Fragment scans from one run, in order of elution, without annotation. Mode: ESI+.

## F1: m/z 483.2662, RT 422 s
183.084	7
189.057	17
196.108	18
200.106	100
201.045	8
201.109	16
229.087	10
241.083	7
244.063	34
251.073	8
252.074	12
257.083	9
264.076	16
266.163	9
268.169	10
269.082	8
270.083	8
272.057	33
273.062	9
282.075	7
308.089	7
313.144	8
433.120	10
466.281	8
469.660	8
470.144	8
471.174	9
483.268	14

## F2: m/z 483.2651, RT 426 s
144.084	2
146.058	5
158.063	7
167.073	8
172.115	5
175.038	2
181.087	9
182.096	5
183.104	3
184.076	4
187.038	2
189.054	2
196.113	20
200.059	3
200.108	100
201.109	10
244.063	4
250.158	4
266.155	7
272.054	7
273.072	4
273.104	8
284.165	3
361.159	2
362.163	2
369.110	4
481.195	12
483.267	19

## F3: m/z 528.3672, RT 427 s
100.076	3
117.070	2
119.088	2
123.082	2
131.047	2
133.101	2
135.120	2
147.116	2
149.097	2
157.105	2
159.116	3
181.091	4
187.152	2
191.145	4
196.109	10
197.117	2
200.107	9
224.112	3
229.157	2
243.100	2
266.152	3
311.126	5
311.244	2
397.272	3
433.315	2
451.320	6
469.343	2
528.369	100

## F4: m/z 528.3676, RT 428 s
149.095	6
157.067	3
159.121	4
161.137	5
169.103	3
181.088	6
182.091	3
189.054	4
196.114	14
200.110	4
203.071	3
215.144	3
238.160	3
265.084	4
266.156	5
273.088	3
284.164	3
288.099	3
307.159	3
350.249	2
395.258	3
451.321	10
452.323	4
498.138	2
525.139	3
525.252	3
526.246	3
528.370	100

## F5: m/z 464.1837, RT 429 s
222.090	13
240.097	3
265.084	71
266.087	11
464.184	100

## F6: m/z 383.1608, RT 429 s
116.050	5
131.051	10
132.044	4
134.060	100
135.064	8
136.066	3
145.066	11
152.070	43
153.074	6
159.102	4
161.096	8
166.050	9
187.075	9
189.055	3
200.066	3
214.082	3
218.117	47
229.083	5
232.100	10
257.066	4
257.088	3
264.131	5
303.054	3
327.165	3
371.111	5
371.666	3
380.104	4
383.164	80

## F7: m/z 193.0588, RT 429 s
128.064	10
133.021	30
134.019	28
135.039	29
147.043	24
151.019	31
152.032	25
161.039	82
166.040	23
166.163	24
169.063	14
170.039	87
170.971	18
171.012	18
172.079	36
179.046	100
182.116	24
183.080	21
184.056	56

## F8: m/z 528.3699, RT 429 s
169.084	4
181.090	11
200.114	4
201.054	5
215.030	4
224.105	8
229.088	17
265.083	13
269.078	12
270.083	7
286.087	6
295.080	5
298.170	5
301.080	5
311.242	4
327.051	7
345.055	6
363.962	4
397.258	6
411.139	5
451.321	5
452.133	8
454.125	4
489.321	5
525.133	5
526.150	20
526.217	11
528.368	100

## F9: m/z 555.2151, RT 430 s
119.087	7
181.086	5
194.099	4
196.118	4
208.114	5
212.076	4
212.106	4
244.062	30
245.076	4
254.115	6
266.153	15
272.056	100
272.127	4
273.062	17
274.071	38
275.079	5
284.102	5
298.067	4
331.175	5
338.104	10
343.159	6
446.436	5
493.359	4
537.195	6
537.704	4
538.190	7
553.359	14
555.210	81

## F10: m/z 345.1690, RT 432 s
131.049	9
133.055	2
159.046	6
173.062	3
175.038	8
176.069	21
185.059	2
187.041	10
189.056	21
190.061	3
201.057	13
203.072	2
215.068	3
226.122	5
243.102	100
244.107	12
345.171	8

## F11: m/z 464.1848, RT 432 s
173.060	1
194.077	2
200.108	1
222.087	8
229.087	2
243.099	1
258.912	1
263.121	1
265.037	2
265.084	59
266.086	7
297.042	1
323.063	1
328.113	2
332.030	1
382.113	2
384.116	1
409.098	2
415.709	2
425.847	1
440.067	1
454.119	1
464.183	100

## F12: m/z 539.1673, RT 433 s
134.062	15
135.046	8
189.059	10
215.071	8
243.101	10
244.059	10
251.070	8
267.064	72
268.073	16
272.056	15
274.067	9
294.076	9
294.159	14
295.095	42
321.113	25
324.122	25
349.063	13
429.147	8
452.502	9
481.801	10
498.494	8
507.498	28
508.009	8
509.997	8
519.008	11
521.220	8
536.233	8
539.162	100

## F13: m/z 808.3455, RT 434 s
222.091	12
265.084	61
266.089	8
367.152	7
464.183	100
465.187	28
466.189	5

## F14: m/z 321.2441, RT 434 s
85.062	24
93.046	13
111.041	14
119.084	27
133.103	44
138.102	13
145.101	47
149.135	30
151.114	56
159.114	15
170.965	19
183.073	14
191.176	19
194.073	15
198.129	18
201.162	12
219.094	14
219.175	71
231.076	13
275.050	12
276.199	13
281.096	18
282.088	16
288.064	19
294.076	28
301.182	14
316.168	13
321.246	100

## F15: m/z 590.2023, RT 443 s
161.133	1
167.072	3
189.056	2
239.093	2
267.054	2
268.061	4
280.093	2
281.106	1
294.078	5
295.237	2
306.117	2
308.091	3
310.107	6
311.114	1
324.125	38
325.127	6
338.105	8
339.108	3
399.292	1
487.346	1
514.114	2
544.172	3
545.172	2
560.156	2
562.173	2
571.238	3
588.232	1
590.201	100

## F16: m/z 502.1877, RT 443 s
149.135	2
184.080	1
189.057	2
191.110	2
202.084	2
215.058	4
226.049	2
229.086	3
243.054	3
258.077	46
259.080	8
260.084	2
271.077	1
284.092	1
285.981	2
286.071	58
287.077	14
288.084	5
381.278	3
382.283	2
399.288	2
445.235	2
473.187	2
483.358	2
484.173	3
485.191	2
500.269	2
502.186	100

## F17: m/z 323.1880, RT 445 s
146.993	39
147.118	43
153.010	39
158.012	37
161.133	74
170.968	63
177.043	100
183.118	40
195.088	63
203.164	37
227.068	37
227.111	43
253.104	37
275.127	55
278.106	37
280.091	40
281.082	60
290.172	41
293.907	39
294.071	87
294.945	44
295.248	64
296.125	40
305.169	75
305.674	89
307.087	51
308.092	56
314.081	43

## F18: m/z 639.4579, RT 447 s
81.031	9
111.042	10
163.151	3
169.084	3
203.179	3
243.172	22
244.176	2
331.226	100
332.227	22
372.253	2
639.461	2

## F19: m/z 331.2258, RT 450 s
81.032	73
107.084	17
111.041	96
131.050	16
149.063	20
169.087	17
175.040	15
177.053	32
181.040	33
195.058	18
196.059	24
203.925	17
217.051	31
218.068	44
243.141	20
243.175	61
244.171	16
245.081	35
251.033	15
256.136	20
261.182	20
266.079	16
270.109	16
273.112	52
294.171	19
296.302	17
329.179	33
331.222	100

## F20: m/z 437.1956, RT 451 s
95.081	19
119.092	22
121.030	50
161.135	20
166.048	41
167.083	19
171.081	28
185.096	34
195.080	20
209.102	24
209.136	23
221.100	20
235.112	51
237.093	30
237.127	24
278.106	27
295.170	40
305.876	20
331.132	46
332.149	19
349.143	20
363.157	20
377.134	40
391.196	30
408.911	21
419.182	46
419.221	21
437.191	100

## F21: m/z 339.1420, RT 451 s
151.029	9
159.121	8
161.134	8
175.064	7
195.049	18
204.077	7
212.080	7
218.074	12
219.176	23
221.095	10
221.842	11
237.015	9
244.232	10
269.922	8
271.092	8
273.101	9
292.021	7
297.146	7
308.100	11
310.113	12
312.890	8
313.932	9
317.106	9
323.116	8
325.136	7
333.153	7
337.106	100
337.270	13

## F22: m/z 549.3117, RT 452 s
168.085	3
181.091	18
182.090	3
183.108	3
196.113	28
197.116	3
209.123	2
218.099	5
219.105	5
233.122	2
248.145	8
249.143	3
251.133	3
258.077	2
265.083	2
266.155	100
267.156	20
268.170	12
319.130	3
324.123	11
325.127	2
461.263	5
462.268	4
496.145	3
531.298	6
546.223	4
547.233	4
549.306	6

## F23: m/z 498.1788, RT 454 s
121.028	4
235.133	3
250.155	5
267.097	3
268.061	8
268.176	3
284.054	6
286.072	4
296.139	3
308.094	10
310.076	5
320.054	3
322.069	4
322.104	5
324.129	3
335.193	3
338.106	3
339.109	6
350.070	3
368.082	3
371.101	3
380.126	5
452.132	15
453.144	6
470.149	7
495.197	6
496.188	5
498.176	100

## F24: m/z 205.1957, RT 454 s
107.084	29
115.148	11
121.103	11
125.129	8
141.985	13
146.157	11
149.134	20
152.037	7
161.127	11
163.047	12
168.960	5
170.044	23
172.027	26
175.036	9
178.059	12
178.123	9
181.011	13
185.057	6
190.068	18
190.957	11
193.053	14
203.048	7
205.197	100

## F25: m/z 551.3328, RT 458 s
182.098	8
196.109	9
218.103	12
232.112	7
242.042	8
248.147	15
250.158	21
256.059	28
265.084	20
266.152	54
268.156	11
274.077	10
284.058	18
286.076	8
306.146	11
312.117	10
325.661	9
340.123	15
345.059	7
368.116	9
438.191	9
491.317	27
518.228	8
531.306	12
548.241	96
549.250	47
549.301	30
551.334	100

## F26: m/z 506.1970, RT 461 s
168.080	13
180.083	7
189.055	10
193.089	7
194.095	7
196.112	9
206.095	8
210.092	7
220.115	7
221.121	6
223.135	7
224.140	7
236.146	18
238.161	19
248.144	7
249.113	11
264.096	23
264.138	67
265.085	70
265.146	10
266.088	15
266.156	63
267.161	14
281.079	7
503.278	34
504.243	10
504.286	26
506.196	100

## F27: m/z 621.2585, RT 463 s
196.117	5
209.121	6
252.140	14
266.152	8
267.055	4
271.081	5
280.067	5
284.053	4
292.095	6
310.075	5
310.107	23
311.113	6
313.143	4
322.072	4
324.132	4
338.066	4
338.103	72
339.108	17
340.117	27
341.117	5
383.128	4
390.096	4
420.141	7
449.155	4
603.172	4
603.247	13
604.244	6
621.260	100

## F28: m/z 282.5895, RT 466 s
168.045	4
177.052	2
181.066	3
182.074	3
189.056	5
197.104	2
210.065	5
211.073	2
225.093	5
256.056	2
257.063	3
262.076	20
271.081	100
272.085	6
280.086	40

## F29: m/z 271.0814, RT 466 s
131.047	2
159.038	4
172.054	3
175.036	7
177.051	9
178.049	2
184.084	3
193.068	3
195.111	2
199.042	2
203.073	3
210.071	5
212.087	3
215.120	2
225.093	6
227.072	3
234.064	2
255.073	2
257.058	3
262.078	27
262.280	2
262.329	5
264.074	7
265.867	3
267.034	4
267.099	3
267.932	3
271.081	100

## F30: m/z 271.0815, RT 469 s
151.151	3
160.043	3
165.068	4
168.044	9
171.054	3
177.053	9
177.166	3
181.054	3
182.070	4
183.077	8
186.056	4
189.050	3
189.066	3
197.043	3
206.025	3
209.061	3
216.006	4
219.086	3
219.219	4
225.097	6
250.999	4
262.080	29
262.223	3
262.263	4
262.853	3
264.091	3
265.057	3
271.082	100

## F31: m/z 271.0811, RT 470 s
136.035	3
154.945	4
157.030	3
164.031	6
181.070	6
182.076	6
188.015	4
189.057	5
210.066	11
223.075	5
225.089	4
227.057	5
229.079	6
233.012	7
241.053	4
241.086	4
243.110	4
248.065	4
254.048	4
256.047	6
260.068	4
262.075	21
262.283	4
262.310	4
263.091	6
263.226	3
269.143	4
271.082	100

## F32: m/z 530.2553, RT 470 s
131.050	9
159.044	6
189.055	90
190.058	8
199.038	2
203.072	24
204.072	3
217.084	3
229.088	6
231.102	2
255.101	14
258.075	6
269.116	6
280.091	3
283.135	28
284.133	3
286.074	2
363.092	4
364.087	2
377.106	5
439.213	4
485.197	100
486.201	24
487.204	3
504.172	3
528.161	8
528.213	3
530.252	10

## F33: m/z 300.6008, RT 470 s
132.054	3
152.053	3
155.086	3
168.046	3
175.039	3
177.051	3
178.049	4
189.054	2
201.058	3
209.064	3
210.067	9
212.076	2
225.089	4
241.067	3
252.058	3
262.077	51
262.220	3
263.068	3
265.064	3
269.154	3
271.082	36
275.015	5
280.087	58
281.083	5
287.094	4
289.041	4
289.093	100
298.096	3

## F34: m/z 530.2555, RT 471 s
131.049	15
159.045	4
175.041	4
187.038	4
189.055	75
190.059	9
203.071	15
204.076	3
215.066	3
229.086	4
243.100	3
255.101	12
258.079	11
259.080	2
270.075	3
283.134	21
286.071	16
287.077	7
309.149	2
363.085	3
378.102	2
415.112	2
439.201	2
485.139	4
485.197	100
486.198	25
487.195	4
528.165	30

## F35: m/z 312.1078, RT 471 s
81.071	34
149.060	40
183.074	39
189.057	40
203.022	25
210.069	32
211.080	56
217.055	39
221.939	41
225.092	48
229.091	32
242.094	68
242.227	30
253.012	25
258.079	32
260.740	32
262.145	32
271.101	25
279.069	61
280.058	46
280.080	61
280.347	25
281.087	26
288.080	100
289.097	38
292.104	35
300.025	42
301.036	27

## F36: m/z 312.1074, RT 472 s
84.082	56
131.049	37
149.894	68
155.087	37
159.116	38
178.041	48
191.035	37
196.092	49
210.076	79
214.021	44
224.911	39
234.122	38
243.109	58
247.929	37
252.171	35
260.740	46
262.076	52
263.079	72
266.073	48
271.066	37
271.098	46
278.981	44
281.073	45
287.069	62
287.089	44
288.067	100
290.089	48
309.924	37

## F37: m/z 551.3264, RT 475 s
142.066	4
181.088	3
182.098	12
183.097	4
184.113	3
185.121	2
194.096	4
195.099	3
196.119	5
198.129	11
200.108	6
212.108	13
212.146	4
213.111	2
229.087	3
246.124	3
250.161	21
251.165	4
262.162	6
266.154	5
268.171	100
269.172	19
389.202	4
445.265	6
477.250	3
533.313	15
534.317	7
551.330	13

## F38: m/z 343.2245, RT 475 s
81.029	6
91.052	3
95.090	4
107.083	4
119.090	4
147.113	4
163.078	7
163.148	6
164.156	4
175.040	3
196.066	5
197.056	4
200.073	4
228.957	4
229.090	5
242.096	4
243.176	6
244.172	7
247.109	4
258.076	4
275.077	4
293.054	3
299.100	4
330.070	5
339.087	4
341.116	4
341.249	4
343.226	100

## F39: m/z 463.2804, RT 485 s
81.069	5
83.086	5
95.088	4
97.103	3
109.103	2
119.088	4
121.024	3
121.100	2
123.120	2
127.016	4
140.067	2
155.008	6
163.145	4
181.089	3
182.094	2
183.043	16
201.049	3
229.085	2
233.078	2
235.091	5
263.238	8
279.116	3
323.158	2
337.276	100
338.277	25
379.212	9
418.652	2
463.277	2

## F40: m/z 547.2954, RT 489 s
177.055	36
181.090	41
182.095	25
196.111	36
207.100	20
210.094	32
220.118	21
221.119	22
234.095	33
235.131	19
238.159	19
246.131	22
249.117	38
264.140	100
266.154	53
274.070	28
284.171	26
321.141	59
461.259	19
490.168	24
491.168	32
500.482	23
501.227	51
511.281	24
521.831	19
522.189	60
529.301	21
547.301	25

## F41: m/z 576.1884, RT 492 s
125.057	2
143.070	1
163.153	2
181.049	3
231.069	2
243.174	7
250.161	2
261.179	2
265.082	3
281.089	2
287.078	1
287.126	1
294.113	2
306.108	2
308.092	1
340.124	3
341.113	2
345.239	31
346.242	6
349.142	7
386.249	3
474.119	2
488.140	8
489.132	5
504.173	4
505.169	2
548.191	1
576.187	100

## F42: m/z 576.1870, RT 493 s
81.030	3
95.084	3
125.055	6
133.104	4
181.051	2
232.069	2
243.170	14
245.081	4
265.083	3
272.065	3
273.083	3
287.123	9
313.147	5
322.109	3
329.138	4
330.142	2
345.174	2
345.240	30
346.243	11
349.133	3
368.162	3
488.131	8
489.138	4
504.164	7
505.166	3
546.147	3
574.109	2
576.189	100

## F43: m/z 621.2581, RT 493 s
181.088	6
252.139	19
264.134	5
266.158	3
282.152	4
283.161	5
284.057	11
310.072	14
310.111	22
322.077	4
323.081	4
324.083	8
324.127	4
325.098	4
338.103	41
339.105	11
340.117	34
341.121	10
342.123	3
352.082	3
390.100	4
420.145	21
421.157	5
438.154	8
439.154	4
547.209	3
603.243	6
621.262	100

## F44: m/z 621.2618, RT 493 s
208.108	2
224.113	2
252.140	16
265.138	2
266.154	4
282.151	5
283.156	3
284.057	3
298.076	2
310.076	6
310.109	14
311.112	5
322.110	2
323.074	4
324.088	7
325.095	3
338.104	38
339.108	9
340.120	36
341.125	9
390.100	8
420.145	21
421.142	2
438.158	5
547.223	3
548.234	3
603.248	3
621.260	100

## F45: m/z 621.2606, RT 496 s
140.086	2
147.118	2
161.120	2
163.147	4
181.091	2
243.112	2
252.142	3
256.067	2
264.136	3
266.158	2
285.063	2
310.109	5
321.146	25
322.151	6
338.103	15
339.107	6
340.120	8
362.162	2
405.126	2
420.141	7
438.166	6
457.258	2
554.223	3
577.196	3
603.260	2
605.262	2
619.442	5
621.262	100

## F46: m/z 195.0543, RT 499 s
124.033	13
126.970	15
128.065	15
135.048	30
135.120	14
147.115	17
152.059	14
155.083	14
156.029	37
161.036	39
162.039	16
164.129	18
170.043	100
170.216	15
170.983	16
172.037	18
172.091	16
173.050	15
179.047	87
181.099	23
182.054	36
182.125	21
183.011	13
184.050	43
185.009	18
188.970	13
190.189	15
193.059	99

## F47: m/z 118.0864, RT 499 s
116.970	13
116.995	9
117.961	12
118.086	100

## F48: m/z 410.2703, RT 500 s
86.021	1
107.049	1
121.029	11
122.032	2
133.104	1
162.055	1
164.072	9
180.066	47
181.069	5
248.130	4
342.209	4
410.270	100

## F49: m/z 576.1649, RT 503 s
81.032	9
121.111	6
126.062	8
188.920	6
203.070	8
243.173	6
251.064	9
261.182	8
265.097	6
275.123	7
340.111	6
345.240	100
346.244	31
347.253	6
349.138	13
352.119	7
364.277	6
404.391	6
421.417	6
421.835	7
423.014	6
530.125	15
546.124	11
548.177	17
549.167	7
552.779	6
574.311	6
576.166	91

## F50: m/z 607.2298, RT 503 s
131.049	3
173.133	3
189.057	3
203.189	4
241.008	4
243.070	4
294.082	3
298.091	4
300.913	3
324.126	4
340.150	4
346.245	6
349.143	4
365.096	8
365.136	75
366.138	11
369.133	4
406.092	3
471.197	4
485.164	3
486.167	3
498.819	4
505.167	15
506.165	10
574.281	4
604.347	4
605.422	17
607.228	100

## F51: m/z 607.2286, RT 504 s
159.118	3
161.036	3
161.133	4
189.056	6
203.070	4
228.103	2
229.094	2
243.096	4
243.174	3
246.091	2
276.233	3
281.121	3
324.124	15
325.074	2
338.144	3
346.238	3
365.138	62
366.137	10
367.142	4
395.119	4
499.813	3
505.166	17
532.774	3
560.021	2
571.234	3
571.343	3
605.419	9
607.231	100

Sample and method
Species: Citrus sinensis
Acquired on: maXis 4G
Preparation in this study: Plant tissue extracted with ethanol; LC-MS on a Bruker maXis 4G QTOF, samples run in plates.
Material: Roots
Strain: Hamlin
Genotype: rootstock: Swingle
Hlb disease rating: 3
Project: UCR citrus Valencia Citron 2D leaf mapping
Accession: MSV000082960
